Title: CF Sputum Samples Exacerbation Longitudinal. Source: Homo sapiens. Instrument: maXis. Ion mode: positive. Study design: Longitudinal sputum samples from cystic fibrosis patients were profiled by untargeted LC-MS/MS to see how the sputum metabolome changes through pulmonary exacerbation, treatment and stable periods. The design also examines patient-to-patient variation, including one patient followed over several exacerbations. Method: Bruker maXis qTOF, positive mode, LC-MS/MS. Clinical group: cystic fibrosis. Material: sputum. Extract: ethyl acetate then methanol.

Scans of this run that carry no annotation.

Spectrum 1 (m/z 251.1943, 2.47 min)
strong (>30%): 97.9899 129.1029 130.0866 130.1065 147.1148 152.9525 198.9242 234.9514
medium (5-30%): 112.0506 119.0236 125.9881 153.9336 153.9509 157.9222 161.9187 173.9349 177.0882 182.9393 184.0194 191.9512 195.9367 197.1702 198.0876 199.1857 200.9465 203.0679 204.0419 204.0845 211.8968 216.9419 235.0716 235.9599 239.9436 243.1735 247.0347 248.9539

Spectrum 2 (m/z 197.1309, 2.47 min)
strong (>30%): 110.0269 113.9632 116.9317 120.9523 122.9485 124.1130 134.9441 136.9504 138.9527 156.9659 157.9622 158.9709 170.9738 174.9742 175.9735
medium (5-30%): 98.0629 100.0913 111.1172 115.9647 118.9303 123.9746 139.9525 140.9664 141.0328 143.9978 148.9474 150.9568 153.0668 154.0723 155.0815 167.0052 168.9475 171.9667 176.9788 192.9864 194.9091

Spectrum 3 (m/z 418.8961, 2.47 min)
strong (>30%): 114.0584 129.1025 141.1037 182.0888 186.1243 199.1130 202.0454 226.1535 235.1529 237.1296 237.8626 244.1674 245.1709 246.8815 267.1162 272.1979 279.1473 297.1454 307.1571 315.1505 326.1562 327.6950 329.1015 335.6645 342.1425 346.0817 347.2637 351.0084 357.1951 360.2294 384.2343 395.2523 400.2334 401.9713 405.2071 405.2328

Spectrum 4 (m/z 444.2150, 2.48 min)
strong (>30%): 101.0753 102.0550 115.0877 126.0931 129.1040 133.0638 140.1008 155.1211 159.0755 162.0935 171.0754 181.0606 187.0764 193.0668 197.1329 201.1327 217.0865 229.1186 230.1182 230.9371 235.1845 282.1058 283.7595 287.0949 292.1175 295.0911 299.1356 305.9201 327.7526 345.0199 352.1503 368.0984 376.1643 378.0813 416.2285 434.9283

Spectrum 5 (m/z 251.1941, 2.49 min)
strong (>30%): 129.1033 130.0885 135.1189 144.0289 155.9228 155.9799 156.9783 169.8878 186.0824 191.9451 196.9632 198.9344 200.0729 200.9437 216.9399 234.9456 238.9350
medium (5-30%): 100.0237 100.9893 110.0717 115.0493 116.0012 129.0686 133.0288 134.9386 142.9514 155.0592 158.0198 159.0898 188.9384 214.9263 217.0732 224.1704 230.1182 230.9357 232.9769

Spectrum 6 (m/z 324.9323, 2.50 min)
strong (>30%): 115.0871 120.0804 122.0718 127.0559 129.1024 130.0854 136.0802 147.1119 177.0564 197.0749 213.0918 258.1502 284.1318 314.1348
medium (5-30%): 102.0585 117.1034 157.1274 158.9992 165.0665 166.0575 174.1397 187.1426 201.0142 202.7788 222.1250 224.0743 233.9378 244.0596 249.0941 251.9078 285.2814 286.1360 288.8748 303.1902 305.1061 321.1860

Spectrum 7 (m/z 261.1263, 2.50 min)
strong (>30%): 97.9922 98.0601 107.0499 113.0684 119.0489 132.0842 136.0785 152.9549 185.0819 200.9277 216.9434 235.9625 236.9529
medium (5-30%): 96.0842 97.9595 101.9516 102.0561 115.9712 120.0834 124.0615 124.9738 130.0683 133.9878 144.0791 147.0420 147.9363 149.9888 154.9625 157.1030 158.9317 163.0832 163.9612 170.9920 198.9328 208.9336 224.9040

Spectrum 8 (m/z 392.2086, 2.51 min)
strong (>30%): 129.1027 149.0250 230.1411 307.1714 355.1889 373.2039
medium (5-30%): 102.0561 110.0725 116.0719 133.0611 141.1045 201.1247 209.1039 212.1296 215.1414 229.1556 231.1447 234.1142 262.1387 263.1136 267.1115 281.1271 298.1623 308.1687 327.8896 338.1492 338.1826 344.2367 350.0173 356.1431 356.1986 357.1871 372.8829 374.2055 378.1520 390.2748

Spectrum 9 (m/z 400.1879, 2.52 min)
strong (>30%): 102.0570 114.0588 115.0887 116.0690 127.0873 129.1038 130.1049 156.0794 166.0934 182.1076 183.1530 187.1098 209.1442 216.1476 229.1579 246.0899 252.1032 256.1005 259.0866 263.1406 267.1137 267.1724 275.0903 296.1323 313.1140 315.1257 317.0789 320.8643 326.1198 343.6941 346.1446 351.2098 362.1735 366.1209 372.1300 380.1656

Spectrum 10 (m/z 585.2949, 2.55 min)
strong (>30%): 126.0909 127.0882 155.0835 211.1096 252.1351 351.2050 528.2723
medium (5-30%): 126.0596 129.1052 136.0666 144.0671 146.0590 157.1004 169.0484 169.1348 199.1057 217.0790 226.1563 228.0999 234.1114 246.1534 258.1073 273.1212 302.0685 308.1974 315.1681 323.2183 338.2077 339.9741 414.7194 464.2480 467.7107 502.8079 517.7782 541.6592 564.2996

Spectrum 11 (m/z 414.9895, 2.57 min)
strong (>30%): 126.0901 129.1051 155.0821 172.1096 201.1259 203.1048 215.1407 226.1547 229.1543 244.1703 252.1028 253.1221 254.1682 301.1508 327.1044 329.1882 334.6923 384.2202 413.2704
medium (5-30%): 166.0840 186.0932 200.1545 210.0699 224.1108 231.1306 240.1406 248.9465 292.9276 309.1100 316.6679 318.1075 322.2168 322.7922 328.1058 348.1938 372.0340

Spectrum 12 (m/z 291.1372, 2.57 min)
strong (>30%): 110.0728 116.0719 120.0804 126.0551 129.1039 130.0865 136.0745 148.0694 159.0622 176.0437 177.0406 180.0766 194.0858 201.1158 206.9118 214.1217 244.1663 244.9465
medium (5-30%): 130.0542 182.0942 196.1017 199.0804 199.1310 205.0723 218.0242 223.0930 227.0761 227.9887 252.0807 257.0514 257.1043 260.1159 264.0724 282.7547

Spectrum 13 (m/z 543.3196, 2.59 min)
strong (>30%): 95.0125 115.0920 129.1040 132.1001 147.0808 147.1139 150.9722 155.0840 157.1004 205.9996 226.1220 231.1518 244.1714 248.1658 249.1623 262.1129 268.1682 295.0809 361.6548 366.7174 374.1060 395.4868 397.2205 417.8419 422.7216 424.2023 424.4894 424.9792 442.4857 443.2479 451.4997 480.4905 483.2012 523.7595 528.3606 543.3162

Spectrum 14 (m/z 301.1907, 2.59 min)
strong (>30%): 120.0812 129.1051 136.0801 261.9100 272.1386
medium (5-30%): 116.0526 130.0524 154.0870 167.0515 167.1030 183.0784 185.1307 194.2216 195.0780 200.1508 209.1450 213.1444 230.0336 234.0414 237.0611 237.1020 242.1141 243.0099 244.0907 252.9314 253.0200 253.1409 258.1554 262.9393 268.1468 270.9240 272.9259 278.0517 282.0737 289.1556

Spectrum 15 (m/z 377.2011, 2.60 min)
strong (>30%): 116.0716 120.0809 129.1026 139.0897 159.0797 215.1443 244.1710 275.1268 287.1388 334.1908 346.2298
medium (5-30%): 105.0677 110.0710 113.0710 126.0931 203.1303 217.1435 224.1108 234.1388 237.1235 243.1154 261.1432 265.1667 271.1271 283.0359 290.1770 293.9197 301.0905 319.0914 321.7096 326.0830 328.1996 336.1429 342.8202 345.1949 356.8842

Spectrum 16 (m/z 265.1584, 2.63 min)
strong (>30%): 103.0567 120.0824
medium (5-30%): 84.0850 92.0485 101.0733 107.0825 108.0423 109.0750 110.0717 121.0851 124.0901 127.0940 129.0038 129.1047 130.0661 130.0874 134.9455 138.9677 140.0043 143.0466 154.0003 157.0206 170.0616 174.9127 177.0723 181.0429 187.0283 188.0422 196.0593 200.9521 202.0454 214.0635 217.0556 217.9743 236.0464 257.0213

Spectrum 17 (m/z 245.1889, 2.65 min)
strong (>30%): 100.0953 102.0923 110.0737 120.0790 123.1162 129.1009 140.0051 153.9880 210.0670
medium (5-30%): 93.0479 97.0780 101.9496 112.9245 116.1019 124.0100 127.0065 127.0873 130.0721 131.0029 137.0832 139.0897 151.0460 154.0742 163.0654 164.0249 168.0510 181.9814 183.9546 193.9388 195.1602 198.9120 200.8844 208.9435 209.1018 212.0359 240.0746

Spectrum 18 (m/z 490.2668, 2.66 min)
strong (>30%): 129.1059 143.1251 199.1299 203.1008 229.1237 232.1029 244.1699 245.1054 258.1201 259.1026 260.1987 272.1735 286.0707 286.1515 287.1185 346.6965 356.1348 375.2217 377.1106 386.1956 395.1896 398.0149 398.9842 406.7369 411.2614 412.4771 417.1953 426.2478 431.7384 432.1975 435.1110 445.2278 446.1437 456.7232 458.2661 488.3111

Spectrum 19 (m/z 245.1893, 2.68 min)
strong (>30%): 100.0256 102.0945 120.0806 129.1057 147.1120 239.9390
medium (5-30%): 89.9526 98.0944 100.0893 103.0589 107.0640 109.0999 132.0825 132.1055 135.0842 138.0986 140.1456 141.1037 146.0590 149.9814 152.0235 153.0211 153.9361 155.0071 161.0513 162.0606 164.9873 168.0480 176.0859 180.9974 182.9320 192.0891 194.9115 213.0166 217.0438 219.1364

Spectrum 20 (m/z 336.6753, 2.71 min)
strong (>30%): 119.0497 129.1035 136.0773 170.0937 183.1518 255.1413 299.1390
medium (5-30%): 97.0791 110.0708 113.0710 124.0880 143.1193 147.0467 170.0564 171.0973 173.1301 176.0780 184.1463 187.1100 195.0843 209.1059 210.7714 229.9582 233.1319 235.1254 240.1357 249.0878 262.1038 263.1199 269.1645 269.9552 281.1301 309.6850 313.1363 318.1181 324.1625

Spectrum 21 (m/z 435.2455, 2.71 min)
strong (>30%): 102.0572 120.0808 129.1045 140.0716 159.0807 165.0972 203.1033 231.1004 244.1299 244.1680 251.0674 260.1961 277.1340 284.6876 292.1088 302.1390 322.1247 325.1931 344.7538 345.1789 356.7213 358.2038 361.1062 392.8109
medium (5-30%): 165.0588 185.1006 203.1360 263.1332 284.0982 332.0844 346.6891 350.0545 365.1337 400.1936 403.8488 417.2052

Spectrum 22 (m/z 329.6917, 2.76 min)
strong (>30%): 120.0815 129.1040 229.1619 245.9068 268.1439
medium (5-30%): 104.0542 110.0710 130.0849 147.1161 150.0912 166.0575 173.1271 181.1126 187.1123 201.1300 209.0936 210.0987 215.1391 216.1400 217.0966 218.0771 226.1038 236.1530 248.0797 250.1192 253.1182 257.1777 258.1176 267.1212 269.1767 286.1582 289.0981 295.1483 300.1140 305.1166 315.1269

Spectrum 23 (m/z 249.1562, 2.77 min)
strong (>30%): 110.0252 129.1043 240.1413
medium (5-30%): 112.0822 113.1095 123.0544 130.0652 130.1064 132.1046 138.0612 140.0944 141.1045 142.1126 145.1105 149.0591 156.1044 166.0857 167.0540 167.1261 178.0907 179.0934 183.1107 187.0936 192.9424 194.1301 195.1139 200.1545 201.1244 203.0679 210.1362 220.1097 224.1168 233.0985 233.1410 241.1255 243.1758

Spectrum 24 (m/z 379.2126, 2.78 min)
strong (>30%): 107.0509 114.0924 115.0893 120.0825 129.1040 130.1069 136.0775 150.0921 216.1263 247.1165 271.0649 286.1515
medium (5-30%): 102.0602 127.0884 171.0831 187.1481 193.1068 200.0560 211.1645 218.0595 233.0620 234.0531 248.0608 254.1546 258.8784 266.0607 282.1226 283.1488 295.1664 295.1965 304.8907 315.0904 319.6605 331.1554 331.2192 354.1137

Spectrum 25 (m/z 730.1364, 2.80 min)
strong (>30%): 244.1308
medium (5-30%): 155.0845 157.1014 168.0639 231.1151 259.1026 325.1457 330.1566 331.1634 350.1923 413.2010 474.2497 488.9150 500.2764 504.5811 510.5714 518.2402 519.2374 536.6038 540.3100 598.8275 601.2991 602.2853 609.7567 619.6696 640.5256 654.2582 665.6080 678.0447 686.3074 698.3797 714.2756 722.3276 723.8582 727.3387 728.4026

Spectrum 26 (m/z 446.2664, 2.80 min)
strong (>30%): 102.0551 126.0551 129.1044 130.0502 132.1038 155.1211 187.1054 188.1044 198.0927 201.1227 203.1058 215.1427 216.1027 229.1167 231.1756 269.1662 284.1653 297.0739 313.2078 350.1090 350.1517 373.1014 403.6648 412.1696 422.6970 438.6760
medium (5-30%): 217.1000 229.1561 242.1172 244.1383 247.1283 279.1520 363.6711 364.1005 381.1746 385.1062

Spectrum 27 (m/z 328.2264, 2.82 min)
strong (>30%): 120.0817 215.1402 229.1574
medium (5-30%): 118.0854 126.0571 129.1053 130.0661 136.0786 148.0815 157.0990 173.1013 177.1031 180.0028 184.1625 185.1618 195.1009 197.1308 227.0896 230.1642 231.1488 243.1433 247.0942 251.1021 252.0681 253.0932 263.1870 268.0970 269.1447 272.1702 281.0887 282.1378 289.1154 310.1080 317.1002 317.1285 320.1802

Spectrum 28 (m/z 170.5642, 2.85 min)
strong (>30%): 104.9576 110.0081 116.9330 121.9926 128.0246 129.0105 129.1032 132.0028 133.9825 134.9419 138.0519 142.9870 152.1118 157.9547 167.0104
medium (5-30%): 97.9584 97.9919 98.9755 130.0163 130.1364 136.9364 137.0715 155.0047

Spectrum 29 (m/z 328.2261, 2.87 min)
strong (>30%): 120.0816 129.1027 136.0764 178.0854 215.1398 294.1210
medium (5-30%): 101.0733 113.0768 121.0856 124.9960 126.0618 129.0662 130.0910 141.1108 148.0719 159.0836 165.0529 168.0098 168.9966 176.0146 183.0623 191.0699 196.0955 198.0988 200.0926 204.0561 208.1187 216.1457 218.0801 225.1011 229.0567 262.9320 280.9371 287.0578 308.0961 323.1092

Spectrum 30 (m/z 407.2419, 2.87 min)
strong (>30%): 201.1249 323.2010
medium (5-30%): 104.0550 120.0828 127.0525 129.1044 136.0754 143.1172 147.1138 155.0841 166.0883 173.0596 173.1309 182.0859 183.1144 189.1264 203.0659 210.1147 213.0880 229.1201 230.1415 245.1904 248.1496 258.1421 263.1412 272.1302 306.0872 310.0990 324.2053 331.1554 341.1236 353.2097 361.2419 370.2014 371.2210 386.1787

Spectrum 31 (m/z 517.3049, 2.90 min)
strong (>30%): 129.1021 132.1018 138.0542 155.1162 169.0614 173.1315 183.1116 186.0886 187.0945 199.1099 201.0992 201.1258 202.1284 203.1133 215.1418 219.1335 228.1101 229.1243 238.0898 243.1258 269.1279 270.1086 273.1281 287.1349 331.1301 339.1306 340.2061 348.1210 361.1365 363.1589 401.1657 402.2528 404.7972 428.2306 490.5798 500.2007

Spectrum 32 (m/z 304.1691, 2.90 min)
strong (>30%): 98.0241 112.0801 118.0637 129.1032 136.0800 144.0838 146.0302 146.0631 155.1211 159.0913 173.0489 182.1210 186.1204 188.0710 194.0913 208.0872 227.8865 245.9001 252.0839 287.1017
medium (5-30%): 111.0640 118.0378 130.0682 130.0888 138.0074 141.1061 170.0614 176.9029 197.0330 203.0680 213.0514 213.1083 238.0008 251.9070 276.1013 277.0512

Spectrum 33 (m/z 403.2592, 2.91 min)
strong (>30%): 110.0729 120.0802 129.1046 143.1197 144.1245 152.0730 166.0883 173.1261 186.1231 187.1110 201.1234 225.1279 240.1456 252.1130 321.1710 361.1970
medium (5-30%): 142.0888 155.1053 156.1242 161.0740 171.1144 187.0692 214.1212 227.1316 233.1549 255.1070 258.1297 284.9610 289.1353 290.9113 313.1117 315.1257 351.0196 358.6522 365.1071 374.1445

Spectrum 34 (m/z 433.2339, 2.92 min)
strong (>30%): 120.0822 136.0761 146.1174 157.1404 158.0923 166.0880 168.1026 171.1157 173.1300 182.0844 187.1045 200.1461 201.1279 202.1254 214.1196 215.1405 219.0845 226.1711 228.1405 233.1162 233.1502 263.1396 264.0498 290.6805 294.1142 298.1382 304.1266 320.1647 326.1106 334.1474 345.1900 361.1705 367.2076 381.2249 398.7219 424.1590

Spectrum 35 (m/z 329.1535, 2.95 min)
strong (>30%): 120.0817 129.1019 136.0764
medium (5-30%): 107.0495 109.0313 109.0978 110.0708 112.0893 114.0588 117.9955 119.0496 121.0865 130.0645 131.0917 137.0729 138.0753 160.0955 178.0562 181.0659 185.0616 185.0819 186.1258 190.0748 213.0863 224.1466 232.0625 237.8853 240.1018 252.9409 267.0887 270.0468 272.8864 279.0855 284.1284 290.9214 301.0905

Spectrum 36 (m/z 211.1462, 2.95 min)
strong (>30%): 92.0504 96.0142 97.9580 106.9672 113.1086 115.9678 116.0055 116.9363 116.9721 118.9390 119.0616 120.9595 121.9267 122.9491 124.9715 125.9814 132.9043 133.9796 134.9862 138.9657 140.9615 142.9839 150.9580 152.9549 155.0146 155.1583 158.9705 168.0304 168.9501 168.9708 172.9701 174.9732 176.9844 180.9225 194.9121 195.1017

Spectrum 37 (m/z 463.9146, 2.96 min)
strong (>30%): 110.0731 215.1412 257.1433 354.1758
medium (5-30%): 120.0823 155.1211 171.1159 185.0598 199.0742 201.1234 216.1022 221.1016 228.1343 231.1147 233.1151 240.1183 244.1010 263.1417 265.1549 267.1112 306.6810 345.1684 354.6743 355.1847 356.1467 396.1587 424.1478 440.3036 454.2438

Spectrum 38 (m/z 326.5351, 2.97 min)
strong (>30%): 102.0561 110.0708 112.0928 115.0834 129.1031 130.1183 136.0778 142.0984 155.0830 156.0773 166.0370 166.0892 168.0381 185.0170 193.9527 194.0996 223.9321 227.0825 242.1141 242.9479 243.0900 243.1371 245.9037 256.1336 259.1610 262.9349 264.1371 281.1673 284.1307 284.1673 285.1753 287.1388 289.1421 295.2006 302.6949 306.1186

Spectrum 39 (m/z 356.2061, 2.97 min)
strong (>30%): 100.0404 116.0724 120.0835 129.0738 129.1029 130.0888 136.0755 150.0595 155.0840 156.0775 161.1257 162.1062 171.1092 173.1327 176.1176 188.1486 197.0861 201.1262 209.0586 212.9207 215.1411 226.0791 226.0995 227.1181 229.1230 232.7947 273.1125 275.1233 292.9106 293.1082 298.1760 302.0983 313.7036 327.1708 352.6774 353.2005

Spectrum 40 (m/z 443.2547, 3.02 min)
strong (>30%): 110.0740 120.0817 129.1063 187.1109 229.1583 233.1228 305.1314
medium (5-30%): 112.0865 119.0475 127.0886 132.1031 136.0775 142.0873 155.0814 166.0860 169.1006 172.1129 188.1122 195.0824 201.0904 215.1417 226.1234 227.1121 230.1642 233.1415 235.1251 240.0962 250.0940 253.0960 260.0774 288.2460 300.7073 318.1440 335.1439 346.2076 350.6953
